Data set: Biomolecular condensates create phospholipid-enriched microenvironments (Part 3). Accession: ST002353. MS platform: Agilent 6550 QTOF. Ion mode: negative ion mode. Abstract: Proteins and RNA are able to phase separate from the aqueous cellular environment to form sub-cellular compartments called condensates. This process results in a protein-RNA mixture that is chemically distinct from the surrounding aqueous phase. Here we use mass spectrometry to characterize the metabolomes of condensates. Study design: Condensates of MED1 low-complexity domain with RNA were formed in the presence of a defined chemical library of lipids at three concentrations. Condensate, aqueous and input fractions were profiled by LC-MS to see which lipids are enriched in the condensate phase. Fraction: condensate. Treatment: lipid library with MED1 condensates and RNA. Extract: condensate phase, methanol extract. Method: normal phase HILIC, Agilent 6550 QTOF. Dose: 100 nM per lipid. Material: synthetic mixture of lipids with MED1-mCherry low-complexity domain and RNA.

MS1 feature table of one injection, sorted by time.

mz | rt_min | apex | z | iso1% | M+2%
465.036 | 9.99 | 2.6e4 | - | - | -
384.078 | 9.99 | 2.6e4 | - | - | -
407.021 | 9.99 | 1.9e4 | - | - | -
157.123 | 10.01 | 2.6e4 | - | - | -
365.063 | 10.02 | 3.1e4 | - | - | -
174.041 | 10.02 | 2.9e4 | - | - | -
154.948 | 10.02 | 2.8e4 | - | - | -
61.988 | 10.02 | 2.5e4 | - | - | -
199.171 | 10.02 | 2.3e4 | - | - | -
341.004 | 10.02 | 2.3e4 | - | - | -
293.891 | 10.04 | 2.8e4 | - | - | -
379.252 | 10.04 | 2.6e4 | - | - | -
252.015 | 10.04 | 2.6e4 | - | - | -
405.158 | 10.04 | 2.6e4 | - | - | -
141.017 | 10.04 | 2.4e4 | - | - | -
256.236 | 10.04 | 2.3e4 | - | - | -
190.034 | 10.04 | 2.2e4 | - | - | -
156.003 | 10.04 | 2.2e4 | - | - | -
433.013 | 10.04 | 2.1e4 | - | - | -
612.207 | 10.04 | 2.1e4 | - | - | -
234.993 | 10.04 | 2.0e4 | - | - | -
127.076 | 10.04 | 1.9e4 | - | - | -
132.031 | 10.04 | 1.9e4 | - | - | -
312.900 | 10.04 | 1.8e4 | - | - | -
170.082 | 10.06 | 3.7e4 | - | - | -
294.889 | 10.06 | 2.3e4 | - | - | -
311.901 | 10.06 | 2.2e4 | - | - | -
274.076 | 10.06 | 2.0e4 | - | - | -
173.958 | 10.06 | 1.9e4 | - | - | -
191.015 | 10.06 | 1.8e4 | - | - | -
157.000 | 10.06 | 1.8e4 | - | - | -
284.268 | 10.07 | 2.7e4 | - | - | -
241.217 | 10.07 | 2.5e4 | - | - | -
207.139 | 10.07 | 2.5e4 | - | - | -
351.220 | 10.07 | 2.3e4 | - | - | -
234.005 | 10.07 | 1.9e4 | - | - | -
373.009 | 10.09 | 2.7e4 | - | - | -
619.171 | 10.09 | 2.2e4 | - | - | -
289.682 | 10.32 | 2.8e4 | - | - | -
418.964 | 10.39 | 3.9e4 | - | - | -
416.964 | 10.40 | 3.0e4 | - | - | -
117.019 | 10.42 | 4.4e4 | - | - | -
392.010 | 10.42 | 4.0e4 | - | - | -
261.073 | 10.42 | 3.9e4 | - | - | -
262.069 | 10.42 | 3.8e4 | - | - | -
215.068 | 10.42 | 3.5e4 | - | - | -
130.944 | 10.44 | 3.8e4 | - | - | -
241.145 | 10.44 | 3.7e4 | - | - | -
335.046 | 10.44 | 3.6e4 | - | - | -
935.187 | 10.50 | 3.7e4 | - | - | -
583.174 | 10.67 | 3.0e4 | - | - | -
622.124 | 10.92 | 3.6e4 | - | - | -
174.953 | 11.02 | 4.5e4 | - | - | -
322.877 | 11.02 | 4.1e4 | - | - | -
242.904 | 11.02 | 4.0e4 | - | - | -
318.885 | 11.02 | 3.9e4 | - | - | -
260.914 | 11.02 | 2.6e4 | - | - | -
426.850 | 11.02 | 2.4e4 | - | - | -
244.954 | 11.03 | 3.0e4 | - | - | -
264.907 | 11.03 | 2.9e4 | - | - | -
564.794 | 11.03 | 2.8e4 | - | - | -
424.854 | 11.05 | 3.7e4 | - | - | -
141.067 | 11.08 | 3.4e4 | - | - | -
185.057 | 11.08 | 2.8e4 | - | - | -
346.877 | 11.08 | 2.1e4 | - | - | -
226.944 | 11.10 | 2.4e4 | - | - | -
482.825 | 11.12 | 4.3e4 | - | - | -
484.822 | 11.12 | 2.6e4 | - | - | -
181.940 | 11.12 | 2.1e4 | - | - | -
185.082 | 11.15 | 2.1e4 | - | - | -
285.914 | 11.16 | 3.7e4 | - | - | -
119.035 | 11.16 | 2.1e4 | - | - | -
344.882 | 11.18 | 4.3e4 | - | - | -
283.918 | 11.18 | 3.8e4 | - | - | -
480.829 | 11.18 | 3.4e4 | - | - | -
96.976 | 11.18 | 3.3e4 | - | - | -
224.948 | 11.18 | 2.9e4 | - | - | -
234.158 | 11.21 | 2.1e4 | - | - | -
1034.991 | 11.23 | 4.5e4 | - | - | -
175.073 | 11.25 | 3.3e4 | - | - | -
141.017 | 11.28 | 3.1e4 | - | - | -
236.916 | 11.31 | 2.6e4 | - | - | -
561.032 | 11.38 | 2.8e4 | - | - | -
144.990 | 11.38 | 2.6e4 | - | - | -
61.988 | 11.38 | 2.4e4 | - | - | -
417.065 | 11.41 | 3.1e4 | - | - | -
222.952 | 11.41 | 2.9e4 | - | - | -
162.984 | 11.45 | 2.7e4 | - | - | -
156.998 | 11.53 | 3.4e4 | - | - | -
142.979 | 11.56 | 4.5e4 | - | - | -
203.946 | 11.66 | 4.3e4 | - | - | -
200.950 | 11.68 | 3.8e4 | - | - | -
919.227 | 11.68 | 2.9e4 | - | - | -
310.174 | 11.84 | 2.6e4 | - | - | -
123.043 | 11.86 | 3.3e4 | - | - | -
261.073 | 11.86 | 2.5e4 | - | - | -
310.174 | 12.01 | 2.6e4 | - | - | -
115.921 | 12.04 | 3.6e4 | - | - | -
621.127 | 12.24 | 2.4e4 | - | - | -
96.976 | 12.42 | 2.6e4 | - | - | -
123.043 | 12.57 | 2.8e4 | - | - | -
1034.991 | 12.79 | 3.9e4 | - | - | -
193.087 | 12.84 | 3.2e4 | - | - | -
352.052 | 12.88 | 3.5e4 | - | - | -
123.043 | 13.25 | 2.6e4 | - | - | -
1034.991 | 13.37 | 2.7e4 | - | - | -
261.073 | 13.66 | 3.3e4 | - | - | -
123.044 | 13.79 | 2.7e4 | - | - | -
607.134 | 13.91 | 2.6e4 | - | - | -
313.064 | 14.04 | 2.5e4 | - | - | -
405.024 | 14.06 | 3.0e4 | - | - | -
392.010 | 14.11 | 3.9e4 | - | - | -
96.961 | 14.51 | 2.7e4 | - | - | -
370.062 | 14.79 | 2.7e4 | - | - | -
123.044 | 14.97 | 2.6e4 | - | - | -
352.052 | 15.56 | 2.8e4 | - | - | -
272.937 | 15.65 | 2.7e4 | - | - | -
316.044 | 15.68 | 3.8e4 | - | - | -
595.019 | 15.71 | 2.9e4 | - | - | -
487.050 | 15.75 | 3.5e4 | - | - | -
352.052 | 15.80 | 2.5e4 | - | - | -
373.009 | 15.81 | 2.6e4 | - | - | -
607.132 | 15.89 | 3.6e4 | - | - | -
373.009 | 16.03 | 2.7e4 | - | - | -
405.024 | 16.08 | 2.8e4 | - | - | -
123.044 | 16.26 | 2.7e4 | - | - | -
379.909 | 16.41 | 2.9e4 | - | - | -
484.879 | 16.47 | 3.2e4 | - | - | -
123.044 | 16.49 | 2.5e4 | - | - | -
76.970 | 16.72 | 2.7e4 | - | - | -
272.937 | 16.82 | 3.5e4 | - | - | -
123.044 | 16.87 | 3.3e4 | - | - | -
195.906 | 16.87 | 2.4e4 | - | - | -
261.073 | 17.00 | 3.2e4 | - | - | -
145.540 | 17.05 | 2.5e4 | - | - | -
340.001 | 17.20 | 3.2e4 | - | - | -
283.264 | 17.23 | 3.7e4 | - | - | -
417.072 | 17.23 | 1.2e4 | - | - | -
339.182 | 17.23 | 9.7e3 | - | - | -
405.159 | 17.25 | 3.6e4 | - | - | -
170.082 | 17.25 | 1.8e4 | - | - | -
144.997 | 17.25 | 1.4e4 | - | - | -
257.139 | 17.25 | 1.1e4 | - | - | -
326.994 | 17.25 | 8.9e3 | - | - | -
453.998 | 17.27 | 2.4e4 | 1 | 28 | -
279.196 | 17.27 | 1.1e4 | - | - | -
508.054 | 17.27 | 8.7e3 | - | - | -
234.004 | 17.27 | 7.6e3 | - | - | -
326.030 | 17.27 | 6.9e3 | - | - | -
414.885 | 17.27 | 6.3e3 | - | - | -
196.905 | 17.27 | 5.6e3 | - | - | -
127.076 | 17.29 | 3.0e4 | - | - | -
325.168 | 17.29 | 1.7e4 | - | - | -
311.176 | 17.29 | 1.5e4 | - | - | -
419.174 | 17.29 | 1.5e4 | - | - | -
227.092 | 17.29 | 1.2e4 | - | - | -
231.175 | 17.29 | 9.9e3 | - | - | -
278.184 | 17.29 | 7.9e3 | - | - | -
117.928 | 17.29 | 7.9e3 | - | - | -
297.170 | 17.29 | 7.4e3 | - | - | -
331.997 | 17.29 | 5.9e3 | - | - | -
396.870 | 17.29 | 5.7e3 | - | - | -
238.980 | 17.29 | 5.7e3 | - | - | -
468.014 | 17.30 | 1.1e4 | - | - | -
174.041 | 17.30 | 1.1e4 | - | - | -
209.934 | 17.30 | 7.4e3 | - | - | -
308.192 | 17.30 | 6.8e3 | - | - | -
219.488 | 17.30 | 6.1e3 | - | - | -
281.069 | 17.30 | 6.0e3 | - | - | -
210.932 | 17.32 | 2.4e4 | - | - | -
295.156 | 17.32 | 1.0e4 | - | - | -
130.994 | 17.32 | 9.3e3 | - | - | -
327.181 | 17.32 | 7.5e3 | - | - | -
249.185 | 17.32 | 7.1e3 | - | - | -
34.968 | 17.32 | 6.4e3 | - | - | -
214.969 | 17.32 | 6.3e3 | - | - | -
274.934 | 17.32 | 5.7e3 | - | - | -
467.140 | 17.33 | 3.7e4 | 1 | 30 | 16
284.268 | 17.33 | 8.7e3 | - | - | -
197.081 | 17.33 | 7.4e3 | - | - | -
182.983 | 17.33 | 6.8e3 | - | - | -
329.027 | 17.33 | 6.2e3 | - | - | -
408.997 | 17.33 | 5.3e3 | - | - | -
272.995 | 17.33 | 5.0e3 | - | - | -
403.178 | 17.33 | 5.0e3 | - | - | -
263.165 | 17.33 | 4.7e3 | - | - | -
372.867 | 17.33 | 4.7e3 | - | - | -
352.216 | 17.33 | 4.7e3 | - | - | -
115.921 | 17.35 | 3.0e4 | - | - | -
235.953 | 17.35 | 2.7e4 | - | - | -
73.029 | 17.35 | 1.7e4 | - | - | -
144.993 | 17.35 | 1.6e4 | - | - | -
277.145 | 17.35 | 1.0e4 | - | - | -
293.891 | 17.35 | 9.0e3 | - | - | -
159.066 | 17.35 | 7.7e3 | - | - | -
379.252 | 17.35 | 7.6e3 | - | - | -
269.101 | 17.35 | 5.2e3 | - | - | -
151.076 | 17.35 | 4.8e3 | - | - | -
39.004 | 17.35 | 4.3e3 | - | - | -
273.937 | 17.35 | 4.3e3 | - | - | -
